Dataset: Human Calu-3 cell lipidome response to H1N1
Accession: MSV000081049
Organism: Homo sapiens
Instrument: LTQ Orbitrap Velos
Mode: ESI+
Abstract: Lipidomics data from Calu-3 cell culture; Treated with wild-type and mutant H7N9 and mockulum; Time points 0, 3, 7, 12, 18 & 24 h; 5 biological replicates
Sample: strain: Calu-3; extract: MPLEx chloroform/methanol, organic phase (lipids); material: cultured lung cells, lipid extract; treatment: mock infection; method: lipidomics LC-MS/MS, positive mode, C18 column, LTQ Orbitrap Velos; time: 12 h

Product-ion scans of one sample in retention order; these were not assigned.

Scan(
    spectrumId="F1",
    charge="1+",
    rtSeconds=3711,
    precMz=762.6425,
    mz_array=[184.052,617.772,639.744,638.812,664.755,294.335,359.346,322.385,581.601,745.549],
    intensity_array=[100,52,25,15,14,13,9,9,9,8]
)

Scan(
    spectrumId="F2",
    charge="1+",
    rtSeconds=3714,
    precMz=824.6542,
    mz_array=[184.017,765.627,683.687,764.677,641.698,781.608,726.743,538.564,766.416,619.739],
    intensity_array=[100,45,13,8,3,2,2,2,1,1]
)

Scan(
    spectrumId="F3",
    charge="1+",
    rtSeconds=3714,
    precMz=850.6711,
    mz_array=[183.987,791.642,709.718,667.648,790.853,807.672,752.753,492.464,564.625,563.579],
    intensity_array=[100,45,20,14,12,6,4,3,3,3]
)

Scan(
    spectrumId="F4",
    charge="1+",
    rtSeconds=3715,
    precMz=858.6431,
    mz_array=[474.364,840.679,385.324,184.003,673.505,799.629,798.728,815.608,478.404,841.687],
    intensity_array=[100,18,14,12,5,3,2,2,2,2]
)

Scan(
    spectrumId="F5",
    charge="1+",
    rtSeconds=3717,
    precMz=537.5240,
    mz_array=[281.216,225.148,297.264,263.255,155.145,239.234,169.153,141.140,127.044,113.102],
    intensity_array=[100,43,35,25,23,16,15,14,13,9]
)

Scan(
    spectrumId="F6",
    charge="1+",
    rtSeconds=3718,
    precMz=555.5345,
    mz_array=[499.367,495.332,420.270,486.706,540.205,268.256,469.545,537.759,133.074,528.386],
    intensity_array=[100,63,54,44,40,36,31,30,24,21]
)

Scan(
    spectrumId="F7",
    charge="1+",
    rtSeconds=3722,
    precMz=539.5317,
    mz_array=[521.572,387.197,380.265,297.336,361.372,153.071,415.395,493.374,523.543,273.111],
    intensity_array=[100,33,29,24,21,21,20,16,15,14]
)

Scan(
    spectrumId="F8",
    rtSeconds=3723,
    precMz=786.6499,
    mz_array=[184.052,731.413,727.552,505.373,663.844,503.408,768.598,545.590,534.454,501.560],
    intensity_array=[100,61,24,21,20,19,15,12,11,10]
)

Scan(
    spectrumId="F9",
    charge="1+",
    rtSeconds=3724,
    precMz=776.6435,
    mz_array=[184.017,184.992,186.036,591.656,392.316,483.534],
    intensity_array=[100,31,11,6,2,1]
)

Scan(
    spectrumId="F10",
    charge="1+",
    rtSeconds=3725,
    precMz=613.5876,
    mz_array=[595.687,297.346,231.230,356.193,357.226,358.213,372.368,284.237,271.258,313.672],
    intensity_array=[100,62,47,35,32,32,23,17,17,17]
)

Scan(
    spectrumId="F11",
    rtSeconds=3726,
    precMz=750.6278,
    mz_array=[184.000,184.983,185.978,390.275,364.321,732.562,626.679,707.670,387.363],
    intensity_array=[100,24,8,5,5,2,2,1,1]
)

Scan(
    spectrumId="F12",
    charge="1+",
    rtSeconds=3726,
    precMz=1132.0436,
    mz_array=[1114.078,452.108,1081.497,1093.455,1110.489,889.602,456.098,1059.540,1055.062,1114.724],
    intensity_array=[100,66,66,65,64,57,53,49,48,46]
)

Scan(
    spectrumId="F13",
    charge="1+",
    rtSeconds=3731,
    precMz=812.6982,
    mz_array=[753.564,184.048,794.770,714.726,605.643,185.068,804.187,208.031,725.555,629.519],
    intensity_array=[100,71,26,16,14,13,12,12,10,9]
)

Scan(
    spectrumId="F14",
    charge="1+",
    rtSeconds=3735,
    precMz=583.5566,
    mz_array=[562.029,527.392,565.538,397.421,488.320,240.294,526.494,473.353,314.346,555.642],
    intensity_array=[100,74,69,68,62,58,53,52,43,38]
)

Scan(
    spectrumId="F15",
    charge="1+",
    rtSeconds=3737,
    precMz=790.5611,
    mz_array=[731.713,747.393,772.705,534.631,322.305,746.600,666.756,734.566],
    intensity_array=[100,82,68,55,41,39,28,24]
)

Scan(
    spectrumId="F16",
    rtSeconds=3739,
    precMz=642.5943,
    mz_array=[624.629,625.654,607.611,369.292,355.361,383.375,418.441,537.651,425.455,439.435],
    intensity_array=[100,45,19,19,15,12,10,10,9,8]
)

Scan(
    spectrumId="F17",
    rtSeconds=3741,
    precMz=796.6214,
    mz_array=[737.613,616.758,265.269,615.711,264.269,634.715,184.014,618.890,614.775,613.636],
    intensity_array=[100,18,6,5,5,5,3,2,2,2]
)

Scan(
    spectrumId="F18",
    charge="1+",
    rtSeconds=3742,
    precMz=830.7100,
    mz_array=[826.199,787.661,489.458,771.771,803.505,491.511,708.521,814.076,812.770,490.274],
    intensity_array=[100,96,64,55,46,36,33,30,26,24]
)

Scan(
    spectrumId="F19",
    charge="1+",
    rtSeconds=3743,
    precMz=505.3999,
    mz_array=[283.063,282.215,281.017,417.173,343.049,342.107,351.279,283.737,223.151,498.427],
    intensity_array=[100,50,45,43,28,15,10,10,10,8]
)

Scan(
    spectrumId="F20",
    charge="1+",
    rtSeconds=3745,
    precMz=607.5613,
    mz_array=[589.585,339.242,551.413,266.217,267.217,265.209,268.197,533.635,342.348,515.597],
    intensity_array=[100,44,30,20,17,15,11,10,7,7]
)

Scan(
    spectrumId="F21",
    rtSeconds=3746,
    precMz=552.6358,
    mz_array=[496.371,495.361,497.349,519.492,410.492,419.132,320.236],
    intensity_array=[100,17,11,5,3,2,2]
)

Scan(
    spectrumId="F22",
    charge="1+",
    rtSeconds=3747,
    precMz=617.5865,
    mz_array=[599.605,307.334,335.335,279.217,341.386,265.320,289.292,293.320,581.684,368.370],
    intensity_array=[100,67,54,51,25,13,11,7,7,7]
)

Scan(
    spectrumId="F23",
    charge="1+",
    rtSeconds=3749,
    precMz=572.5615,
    mz_array=[412.242,554.512,555.482,537.773,544.561,511.214,270.227,432.511,512.384,404.346],
    intensity_array=[100,98,50,38,36,31,29,28,25,23]
)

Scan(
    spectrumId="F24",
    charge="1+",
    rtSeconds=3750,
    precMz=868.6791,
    mz_array=[183.977,809.638,781.669,770.681,464.367,490.531,745.421,207.819,808.872,786.546],
    intensity_array=[100,19,14,13,13,10,8,8,8,7]
)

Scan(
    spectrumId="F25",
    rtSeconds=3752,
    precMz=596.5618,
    mz_array=[540.946,498.376,180.178,554.626,416.204,255.112,579.382,392.293,509.570,235.056],
    intensity_array=[100,67,51,51,38,34,28,23,19,9]
)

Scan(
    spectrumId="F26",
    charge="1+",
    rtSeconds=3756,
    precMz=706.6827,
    mz_array=[184.073,580.361,454.220,453.217,185.077,411.344,125.000,328.079,327.078,579.357],
    intensity_array=[100,5,4,3,2,2,2,1,1,1]
)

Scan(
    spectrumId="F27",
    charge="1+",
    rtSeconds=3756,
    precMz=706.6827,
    mz_array=[580.424,184.033,579.519,648.746,581.491,565.711,689.584,630.789,461.503,671.629],
    intensity_array=[100,84,42,23,22,21,16,15,12,11]
)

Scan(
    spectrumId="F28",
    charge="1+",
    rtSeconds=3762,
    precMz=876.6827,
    mz_array=[183.977,817.751,858.800,693.598,492.584,816.735,591.621,592.504,493.511,638.453],
    intensity_array=[100,35,16,13,10,8,6,6,6,5]
)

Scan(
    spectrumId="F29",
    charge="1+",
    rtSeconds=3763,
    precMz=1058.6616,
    mz_array=[1040.945,998.626,426.008,1002.573,1022.847,872.708,1020.769,668.336,329.030,390.076],
    intensity_array=[100,50,43,34,30,29,29,28,25,25]
)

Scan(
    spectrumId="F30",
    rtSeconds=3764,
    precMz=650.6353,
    mz_array=[632.642,341.325,558.606,365.351,342.349,366.447,184.033,393.390,313.235,576.560],
    intensity_array=[100,14,12,10,9,5,5,5,4,4]
)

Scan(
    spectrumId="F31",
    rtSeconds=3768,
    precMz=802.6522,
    mz_array=[183.991,184.983,661.645,185.991,784.823,759.640,619.672,538.461,483.437,743.732],
    intensity_array=[100,18,6,6,4,2,1,1,1,1]
)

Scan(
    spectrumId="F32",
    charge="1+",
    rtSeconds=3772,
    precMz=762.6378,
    mz_array=[762.643,184.031,639.626,617.729,638.877,510.186,185.088,664.683,524.611,479.342],
    intensity_array=[100,41,31,30,14,7,6,5,5,5]
)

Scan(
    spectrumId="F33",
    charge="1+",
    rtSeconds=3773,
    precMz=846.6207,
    mz_array=[787.692,723.575,184.056,803.751,564.295,562.443,341.170,492.543,748.924,480.087],
    intensity_array=[100,11,7,5,4,4,3,3,3,3]
)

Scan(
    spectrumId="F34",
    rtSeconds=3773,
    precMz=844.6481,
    mz_array=[183.991,659.669,785.662,185.015,186.058,826.860,490.504,784.953,801.676,464.318],
    intensity_array=[100,58,43,22,11,7,5,5,5,4]
)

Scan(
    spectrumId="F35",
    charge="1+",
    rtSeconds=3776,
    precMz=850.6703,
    mz_array=[791.676,183.984,807.674,709.672,667.715,790.646,727.569,832.841,669.391,821.166],
    intensity_array=[100,83,73,48,13,13,10,8,4,4]
)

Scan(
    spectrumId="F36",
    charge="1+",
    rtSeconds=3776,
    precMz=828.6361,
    mz_array=[687.708,184.000,184.973,785.658,186.078,810.865,616.526,510.431,660.439,784.837],
    intensity_array=[100,63,13,8,4,2,2,2,2,2]
)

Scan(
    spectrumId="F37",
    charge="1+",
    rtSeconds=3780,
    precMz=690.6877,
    mz_array=[184.052,672.716,265.267,266.276,351.309,350.347,673.544,565.381,406.445,630.758],
    intensity_array=[100,63,30,29,28,21,21,20,19,18]
)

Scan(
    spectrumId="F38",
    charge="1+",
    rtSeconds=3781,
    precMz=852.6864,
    mz_array=[793.661,184.090,667.604,809.760,669.627,711.672,765.464,729.687,645.731,533.488],
    intensity_array=[100,95,32,30,27,26,20,16,8,7]
)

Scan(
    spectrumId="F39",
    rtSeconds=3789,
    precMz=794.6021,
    mz_array=[735.587,614.616,264.285,632.759,794.599,616.760,751.623,184.066,696.595,670.677],
    intensity_array=[100,62,30,22,16,10,6,5,3,3]
)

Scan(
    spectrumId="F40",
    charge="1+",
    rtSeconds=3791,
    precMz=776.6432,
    mz_array=[183.971,185.022,185.983,591.643,652.606,758.652,733.681,512.445,635.766,678.682],
    intensity_array=[100,26,8,4,3,2,2,2,2,2]
)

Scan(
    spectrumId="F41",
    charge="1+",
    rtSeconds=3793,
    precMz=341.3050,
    mz_array=[285.284,267.327,109.086,111.139,123.103,137.088,151.182,323.338,201.254,135.148],
    intensity_array=[100,66,19,17,17,14,10,4,4,4]
)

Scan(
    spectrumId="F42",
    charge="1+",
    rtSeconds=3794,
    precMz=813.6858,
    mz_array=[184.016,795.670,754.625,672.668,726.635,715.693,207.972,753.902,628.724,630.531],
    intensity_array=[100,23,12,4,4,3,3,2,2,2]
)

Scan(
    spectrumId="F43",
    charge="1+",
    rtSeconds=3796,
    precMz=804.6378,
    mz_array=[663.680,184.044,662.675,661.719,619.823,786.752,185.043,761.682,680.795,664.469],
    intensity_array=[100,15,10,8,5,4,4,4,3,3]
)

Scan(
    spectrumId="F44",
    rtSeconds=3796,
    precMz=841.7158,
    mz_array=[184.036,823.750,782.673,656.772,798.677,699.740,833.230,824.644,185.044,516.164],
    intensity_array=[100,38,17,14,7,5,5,5,4,4]
)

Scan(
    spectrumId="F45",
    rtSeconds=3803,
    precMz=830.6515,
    mz_array=[689.696,184.005,688.777,687.823,787.657,645.761,812.930,771.744,690.592],
    intensity_array=[100,16,11,6,4,3,2,2,2]
)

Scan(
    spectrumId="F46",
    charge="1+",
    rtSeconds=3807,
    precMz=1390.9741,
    mz_array=[1373.252,759.880,812.885,1290.934,981.047,1277.328,1368.642,1331.236,827.016,1374.153],
    intensity_array=[100,93,91,76,76,70,70,66,55,51]
)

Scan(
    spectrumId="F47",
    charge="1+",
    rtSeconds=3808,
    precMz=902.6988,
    mz_array=[184.055,843.624,884.121,761.711,492.442,885.029,719.543,493.396,859.834,885.795],
    intensity_array=[100,37,24,23,22,21,16,13,13,10]
)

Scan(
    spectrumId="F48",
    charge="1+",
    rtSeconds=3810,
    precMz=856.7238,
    mz_array=[184.014,813.693,715.795,838.868,797.739,673.606,769.359,796.930,714.756,733.742],
    intensity_array=[100,65,57,29,23,20,11,10,10,9]
)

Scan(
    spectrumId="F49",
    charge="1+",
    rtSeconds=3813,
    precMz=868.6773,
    mz_array=[825.538,184.057,850.416,464.495,781.546,683.713,702.523,727.790,503.280,490.517],
    intensity_array=[100,97,81,52,35,32,32,30,27,24]
)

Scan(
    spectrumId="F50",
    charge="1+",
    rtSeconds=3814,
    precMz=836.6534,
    mz_array=[654.615,778.608,146.982,632.635,614.622,184.073,363.289,364.293],
    intensity_array=[100,43,14,2,2,2,2,1]
)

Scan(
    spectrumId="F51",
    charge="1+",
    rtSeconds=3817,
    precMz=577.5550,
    mz_array=[264.893,265.878,454.297,559.643,536.122,237.269,550.078,513.455,517.337,560.565],
    intensity_array=[100,73,57,50,47,30,27,26,25,24]
)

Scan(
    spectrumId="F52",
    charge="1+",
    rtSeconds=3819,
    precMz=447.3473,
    mz_array=[289.091,141.078,307.231,99.129,85.069,429.476,287.693,431.199,286.029,387.946],
    intensity_array=[100,68,24,9,8,6,4,2,2,2]
)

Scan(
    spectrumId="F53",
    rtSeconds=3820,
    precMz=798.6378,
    mz_array=[739.667,184.052,738.482,615.837,780.719,740.901,782.617,591.915,615.058,696.695],
    intensity_array=[100,56,17,13,11,6,6,5,4,4]
)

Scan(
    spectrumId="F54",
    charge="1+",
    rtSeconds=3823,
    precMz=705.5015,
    mz_array=[579.359,453.218,705.500,327.078,184.073,185.077],
    intensity_array=[100,82,66,36,25,2]
)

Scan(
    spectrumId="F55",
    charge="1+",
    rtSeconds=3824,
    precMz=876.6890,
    mz_array=[833.744,735.798,817.760,184.035,693.736,694.617,858.901,832.979,735.183,733.752],
    intensity_array=[100,84,71,47,43,24,23,16,14,11]
)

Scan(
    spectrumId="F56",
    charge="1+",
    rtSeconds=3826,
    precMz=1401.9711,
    mz_array=[1384.414,1356.009,1342.259,1383.433,774.647,837.706,1190.720,1344.210,1340.426,1208.429],
    intensity_array=[100,73,69,58,44,36,34,33,27,27]
)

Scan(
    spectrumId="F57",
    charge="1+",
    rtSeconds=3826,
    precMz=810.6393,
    mz_array=[184.073,146.982,751.563,605.594,207.998,264.268,363.289,627.513,337.274,627.599],
    intensity_array=[100,57,50,22,15,14,13,12,11,8]
)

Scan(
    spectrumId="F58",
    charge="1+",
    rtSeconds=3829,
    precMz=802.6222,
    mz_array=[661.695,184.023,185.028,186.079,784.667,759.578,662.600],
    intensity_array=[100,69,12,4,4,2,2]
)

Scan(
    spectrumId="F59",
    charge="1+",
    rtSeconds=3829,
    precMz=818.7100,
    mz_array=[184.073,185.077,186.077,125.000,187.081,104.107],
    intensity_array=[100,27,16,3,2,1]
)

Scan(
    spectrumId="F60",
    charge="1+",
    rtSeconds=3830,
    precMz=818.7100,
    mz_array=[183.985,185.085,759.570,800.864,186.030,633.624,677.794,760.238,720.620,789.010],
    intensity_array=[100,43,42,34,18,12,5,4,3,3]
)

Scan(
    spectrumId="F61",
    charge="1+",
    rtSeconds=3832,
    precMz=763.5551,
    mz_array=[183.992,639.646,617.639,184.992,665.637,667.388,664.745,745.151,745.882,284.052],
    intensity_array=[100,25,21,18,17,6,4,3,3,3]
)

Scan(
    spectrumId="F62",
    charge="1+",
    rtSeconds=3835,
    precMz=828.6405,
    mz_array=[184.073,185.077,687.627,186.077,125.000,104.107],
    intensity_array=[100,11,11,3,2,1]
)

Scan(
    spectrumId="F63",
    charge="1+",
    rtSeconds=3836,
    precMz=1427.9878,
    mz_array=[1409.953,1411.449,861.609,1367.969,1254.204,764.770,1130.917,849.599,851.853,388.179],
    intensity_array=[100,52,34,32,31,30,28,28,27,26]
)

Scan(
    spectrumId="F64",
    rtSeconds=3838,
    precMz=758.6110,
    mz_array=[613.031,183.988,739.859,635.660,702.543,743.398,613.676,297.192,695.626,658.787],
    intensity_array=[100,83,74,53,49,48,48,22,21,18]
)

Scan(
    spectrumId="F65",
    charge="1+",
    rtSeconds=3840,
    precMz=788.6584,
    mz_array=[184.003,773.629,429.290,186.021,462.228,760.345,522.629,690.556,643.541,597.753],
    intensity_array=[100,10,9,6,5,5,4,4,4,4]
)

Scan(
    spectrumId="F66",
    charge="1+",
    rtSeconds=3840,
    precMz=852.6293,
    mz_array=[711.716,184.016,793.782,809.840,793.182,645.193,425.495,808.880,669.786,586.645],
    intensity_array=[100,64,11,6,3,2,2,2,2,2]
)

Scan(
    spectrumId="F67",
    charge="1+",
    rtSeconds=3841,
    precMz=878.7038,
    mz_array=[819.680,695.724,861.048,184.049,737.813,604.632,832.832,835.774,820.647,869.256],
    intensity_array=[100,50,26,19,11,10,9,7,6,6]
)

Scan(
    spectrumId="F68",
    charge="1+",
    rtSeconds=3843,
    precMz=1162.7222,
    mz_array=[1144.472,1145.144,1103.027,641.618,877.748,1103.923,940.288,934.897,1022.842,601.753],
    intensity_array=[100,76,52,34,30,27,25,24,24,23]
)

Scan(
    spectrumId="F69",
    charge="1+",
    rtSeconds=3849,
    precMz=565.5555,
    mz_array=[309.281,253.199,297.340,291.299,169.085,183.142,155.176,239.276,113.061,127.036],
    intensity_array=[100,54,44,36,25,22,21,18,15,13]
)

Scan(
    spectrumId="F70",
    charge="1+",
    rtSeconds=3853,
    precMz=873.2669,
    mz_array=[813.642,814.736,599.550,688.887,790.667,855.890,492.500,184.125,854.976,791.932],
    intensity_array=[100,65,55,33,24,21,17,17,16,10]
)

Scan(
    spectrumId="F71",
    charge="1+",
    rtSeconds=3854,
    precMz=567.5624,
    mz_array=[310.324,309.300,311.366,292.320,291.280,298.313,155.132,183.095,170.172,169.167],
    intensity_array=[100,49,46,45,38,35,30,29,26,24]
)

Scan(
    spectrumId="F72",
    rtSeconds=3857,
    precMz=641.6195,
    mz_array=[480.104,623.481,547.360,622.236,371.377,361.328,583.396,595.569,297.130,325.337],
    intensity_array=[100,86,45,43,37,26,25,23,22,19]
)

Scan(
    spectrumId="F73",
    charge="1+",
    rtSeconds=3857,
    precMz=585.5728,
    mz_array=[567.476,525.499,527.507,556.385,511.414,539.618,261.182,147.020,566.523,543.063],
    intensity_array=[100,51,35,35,30,25,22,20,20,19]
)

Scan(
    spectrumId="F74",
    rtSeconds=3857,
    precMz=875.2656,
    mz_array=[815.669,816.659,831.596,733.721,832.740,734.762,856.673,184.049,601.798,692.821],
    intensity_array=[100,42,26,21,18,17,6,5,4,4]
)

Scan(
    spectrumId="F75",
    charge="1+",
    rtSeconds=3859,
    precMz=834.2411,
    mz_array=[355.070,357.067,149.045,221.084,299.062,281.051,356.070,285.010,225.043,359.028],
    intensity_array=[100,55,54,53,44,36,36,31,26,24]
)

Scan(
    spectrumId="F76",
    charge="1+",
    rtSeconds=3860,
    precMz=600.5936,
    mz_array=[600.595,265.240,263.222,319.278,135.137,245.181,237.219,527.496,223.274,229.178],
    intensity_array=[100,34,24,24,9,8,7,7,7,7]
)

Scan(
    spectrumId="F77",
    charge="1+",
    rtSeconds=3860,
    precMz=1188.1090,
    mz_array=[1170.146,1171.753,600.393,901.734,879.092,1129.485,825.794,1111.844,840.050,529.119],
    intensity_array=[100,62,33,32,28,27,27,27,26,25]
)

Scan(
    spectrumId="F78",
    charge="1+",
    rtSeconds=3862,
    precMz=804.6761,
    mz_array=[184.000,185.053,709.516,663.731,186.096,680.735,786.549,744.720,619.875,787.935],
    intensity_array=[100,26,19,14,12,5,4,3,2,2]
)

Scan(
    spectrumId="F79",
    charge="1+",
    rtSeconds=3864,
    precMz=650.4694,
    mz_array=[443.332,442.348,444.334,594.537,593.496,441.340,387.271,386.289,592.557,348.264],
    intensity_array=[100,65,45,33,29,15,9,9,5,5]
)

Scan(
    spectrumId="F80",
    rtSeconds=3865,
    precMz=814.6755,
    mz_array=[183.990,488.334,755.505,796.870,516.258,474.576,487.306,805.296,475.569,716.696],
    intensity_array=[100,16,7,6,5,4,4,3,3,3]
)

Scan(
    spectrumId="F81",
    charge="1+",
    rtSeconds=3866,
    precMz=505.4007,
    mz_array=[487.549,446.460,281.923,371.320,474.837,496.186,463.222,298.125,430.367,253.088],
    intensity_array=[100,61,39,34,32,26,24,22,18,13]
)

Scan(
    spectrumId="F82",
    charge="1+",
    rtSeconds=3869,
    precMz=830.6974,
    mz_array=[184.002,830.709,689.730,184.988,812.720,186.008,688.754,645.760,771.643,687.781],
    intensity_array=[100,41,34,18,7,5,4,4,3,2]
)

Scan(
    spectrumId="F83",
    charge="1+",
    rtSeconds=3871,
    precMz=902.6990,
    mz_array=[843.731,184.001,842.744,885.205,709.425,464.380,761.767,884.031,859.624,520.521],
    intensity_array=[100,81,57,11,7,7,7,6,6,6]
)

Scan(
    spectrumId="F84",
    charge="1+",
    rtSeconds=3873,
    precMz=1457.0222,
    mz_array=[810.740,809.767,1439.452,882.703,639.548,802.768,1397.475,1394.732,1248.059,757.505],
    intensity_array=[100,59,43,36,35,29,29,26,26,25]
)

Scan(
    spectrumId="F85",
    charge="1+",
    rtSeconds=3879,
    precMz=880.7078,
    mz_array=[821.720,184.015,862.720,185.034,697.573,861.861,598.680,837.665,186.058,820.677],
    intensity_array=[100,73,31,27,23,23,20,15,14,13]
)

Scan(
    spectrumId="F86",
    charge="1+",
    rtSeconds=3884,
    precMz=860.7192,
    mz_array=[817.688,843.730,773.605,801.901,476.505,183.997,474.445,719.687,677.680,842.809],
    intensity_array=[100,31,30,20,19,18,16,14,14,13]
)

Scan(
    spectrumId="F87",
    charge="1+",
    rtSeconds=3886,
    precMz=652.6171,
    mz_array=[592.473,634.614,635.501,371.269,397.197,568.718,382.331,248.311],
    intensity_array=[100,30,29,25,24,23,22,6]
)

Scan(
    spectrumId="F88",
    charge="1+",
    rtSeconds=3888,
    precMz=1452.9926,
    mz_array=[877.574,851.610,878.587,876.682,850.580,852.554,849.700,603.543,577.723,602.703],
    intensity_array=[100,80,67,59,57,40,33,30,28,25]
)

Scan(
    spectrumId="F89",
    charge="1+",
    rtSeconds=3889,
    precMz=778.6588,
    mz_array=[184.073,185.077,186.077,654.615,125.000,146.982,104.107],
    intensity_array=[100,25,10,9,3,3,1]
)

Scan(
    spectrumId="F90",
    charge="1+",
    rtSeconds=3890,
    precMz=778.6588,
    mz_array=[654.710,184.013,185.039,186.121,392.442,760.639,632.724,593.700,735.525,390.316],
    intensity_array=[100,83,19,11,8,7,5,5,4,3]
)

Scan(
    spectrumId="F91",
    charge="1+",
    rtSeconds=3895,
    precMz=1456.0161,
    mz_array=[1438.329,605.533,849.473,878.573,851.567,853.594,656.546,880.892,833.426,1190.644],
    intensity_array=[100,90,74,65,53,50,37,36,34,30]
)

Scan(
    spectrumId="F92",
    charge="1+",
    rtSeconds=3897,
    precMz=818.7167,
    mz_array=[184.000,800.803,184.969,633.653,759.649,677.678,186.069,378.446,760.656,534.976],
    intensity_array=[100,24,24,19,9,9,5,2,1,1]
)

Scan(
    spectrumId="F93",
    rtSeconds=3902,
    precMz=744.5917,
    mz_array=[183.989,603.622,684.653,726.787,504.398,725.669,461.314,686.525,378.286,727.723],
    intensity_array=[100,24,9,7,7,5,2,1,1,1]
)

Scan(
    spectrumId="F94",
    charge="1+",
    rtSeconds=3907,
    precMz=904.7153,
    mz_array=[183.970,844.669,763.718,887.048,845.629,710.415,782.598,620.070,781.634,630.501],
    intensity_array=[100,45,43,40,39,19,17,15,15,14]
)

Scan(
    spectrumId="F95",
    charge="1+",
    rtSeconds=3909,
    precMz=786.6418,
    mz_array=[184.015,768.745,392.404,395.350,726.486,420.512,706.507,742.800,476.457,658.766],
    intensity_array=[100,32,30,14,12,8,7,6,5,5]
)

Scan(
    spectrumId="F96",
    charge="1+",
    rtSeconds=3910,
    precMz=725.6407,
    mz_array=[725.635,364.345,666.520,707.644,682.510,439.510,627.638,361.221,365.353,362.311],
    intensity_array=[100,33,28,20,16,13,10,9,9,8]
)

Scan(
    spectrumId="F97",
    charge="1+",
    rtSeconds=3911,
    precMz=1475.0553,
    mz_array=[875.579,873.631,876.622,874.619,601.677,899.650,600.642,849.495,855.746,599.714],
    intensity_array=[100,84,61,55,41,32,28,21,21,20]
)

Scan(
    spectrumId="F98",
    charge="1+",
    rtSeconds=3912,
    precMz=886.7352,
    mz_array=[827.836,868.288,843.655,184.051,865.199,869.050,606.283,547.632,826.642,502.517],
    intensity_array=[100,98,88,74,51,42,38,34,33,30]
)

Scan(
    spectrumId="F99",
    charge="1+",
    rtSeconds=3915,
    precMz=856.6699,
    mz_array=[715.721,184.098,838.853,813.697,600.504,604.796,185.111,769.868,745.235,649.663],
    intensity_array=[100,60,23,9,8,8,7,6,6,5]
)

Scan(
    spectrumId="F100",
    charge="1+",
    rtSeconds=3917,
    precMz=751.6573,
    mz_array=[184.073,185.076,653.492,186.077,388.296,187.079,361.276,716.048,362.274,514.150],
    intensity_array=[100,41,36,28,4,4,4,4,3,3]
)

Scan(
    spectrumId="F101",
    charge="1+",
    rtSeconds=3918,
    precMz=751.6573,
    mz_array=[653.538,654.660,709.585,733.687,184.026,734.697,392.369,735.721,361.354,364.353],
    intensity_array=[100,54,48,43,37,35,26,25,19,17]
)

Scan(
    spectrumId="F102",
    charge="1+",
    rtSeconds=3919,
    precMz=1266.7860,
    mz_array=[1250.167,1211.981,882.819,1153.762,1210.005,1238.299,975.891,988.273,1073.883,1251.283],
    intensity_array=[100,56,38,35,35,34,32,31,28,28]
)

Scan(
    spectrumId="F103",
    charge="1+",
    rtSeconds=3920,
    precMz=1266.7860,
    mz_array=[1249.077,1248.083,1028.324,1205.870,1208.381,879.406,1252.568,1039.775,1224.134,1204.390],
    intensity_array=[100,55,41,40,32,31,26,25,25,23]
)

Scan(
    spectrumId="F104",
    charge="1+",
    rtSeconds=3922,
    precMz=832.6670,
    mz_array=[184.073,185.077,691.650,186.077,125.000,187.081,95.085],
    intensity_array=[100,13,11,9,3,2,1]
)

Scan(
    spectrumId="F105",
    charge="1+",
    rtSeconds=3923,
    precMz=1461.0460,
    mz_array=[857.464,853.531,1443.347,885.773,872.441,886.543,867.654,842.644,1297.750,871.554],
    intensity_array=[100,96,87,64,57,53,52,47,44,42]
)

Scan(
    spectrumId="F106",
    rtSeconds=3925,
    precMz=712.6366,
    mz_array=[551.644,440.421,441.444,550.583,439.461,413.435,694.666,467.442,412.472,438.425],
    intensity_array=[100,57,56,55,41,36,36,35,33,32]
)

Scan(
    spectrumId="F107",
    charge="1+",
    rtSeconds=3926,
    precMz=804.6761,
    mz_array=[183.999,184.989,186.070,706.738,786.748,602.860,632.289,663.825],
    intensity_array=[100,25,15,2,2,2,1,1]
)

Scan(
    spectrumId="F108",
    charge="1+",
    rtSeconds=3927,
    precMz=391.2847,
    mz_array=[373.310,294.316,279.124,205.228,333.157,317.087,223.157,331.372,241.283,113.152],
    intensity_array=[100,51,46,38,29,20,17,16,15,15]
)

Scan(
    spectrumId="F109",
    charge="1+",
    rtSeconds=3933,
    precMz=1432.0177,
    mz_array=[1414.230,879.571,813.614,1332.391,1372.239,852.845,771.767,853.500,1147.122,1262.472],
    intensity_array=[100,40,25,25,25,23,23,23,22,21]
)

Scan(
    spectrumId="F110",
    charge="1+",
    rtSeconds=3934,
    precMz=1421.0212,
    mz_array=[1377.227,845.530,1356.726,1403.494,846.581,1028.781,827.531,1150.374,1356.119,876.803],
    intensity_array=[100,92,74,72,67,64,55,52,52,41]
)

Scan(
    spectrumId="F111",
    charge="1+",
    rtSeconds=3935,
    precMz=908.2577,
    mz_array=[355.070,221.084,359.028,149.045,357.068,225.043,341.017,361.025,299.061,356.071],
    intensity_array=[100,99,97,85,62,61,60,54,51,50]
)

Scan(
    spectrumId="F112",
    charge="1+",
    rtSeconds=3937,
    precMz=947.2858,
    mz_array=[929.064,880.878,929.902,764.655,493.720,537.199,538.243,885.662,822.637,826.678],
    intensity_array=[100,74,64,59,42,36,35,34,31,29]
)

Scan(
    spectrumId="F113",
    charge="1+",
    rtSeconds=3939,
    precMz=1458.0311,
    mz_array=[605.662,1398.059,879.486,1440.081,577.587,1414.029,852.485,1100.212,606.653,881.685],
    intensity_array=[100,75,66,59,58,51,43,42,36,34]
)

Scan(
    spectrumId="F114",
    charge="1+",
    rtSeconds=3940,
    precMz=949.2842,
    mz_array=[930.743,264.290,502.537,931.729,865.485,889.787,668.271,888.703,692.690,905.724],
    intensity_array=[100,90,67,66,53,52,39,38,37,37]
)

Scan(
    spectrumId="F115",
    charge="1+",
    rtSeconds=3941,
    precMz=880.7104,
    mz_array=[183.957,821.563,739.852,825.647,624.656,862.910,185.043,697.823,848.446,845.879],
    intensity_array=[100,67,36,23,18,17,16,15,13,13]
)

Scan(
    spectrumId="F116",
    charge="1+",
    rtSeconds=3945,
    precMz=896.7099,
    mz_array=[183.972,528.315,853.605,662.442,780.310,878.940,492.539,628.591,558.376,601.598],
    intensity_array=[100,82,78,41,40,32,28,25,25,21]
)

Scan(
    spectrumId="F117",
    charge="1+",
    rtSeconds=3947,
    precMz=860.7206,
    mz_array=[817.432,828.524,572.456,675.428,609.489,743.682,184.127,520.543,521.497,801.449],
    intensity_array=[100,42,37,36,35,32,29,27,24,22]
)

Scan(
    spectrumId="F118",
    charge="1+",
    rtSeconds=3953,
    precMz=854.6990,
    mz_array=[184.111,811.793,713.746,836.756,795.766,185.094,837.810,671.674,810.878,796.967],
    intensity_array=[100,18,10,8,7,2,2,2,2,2]
)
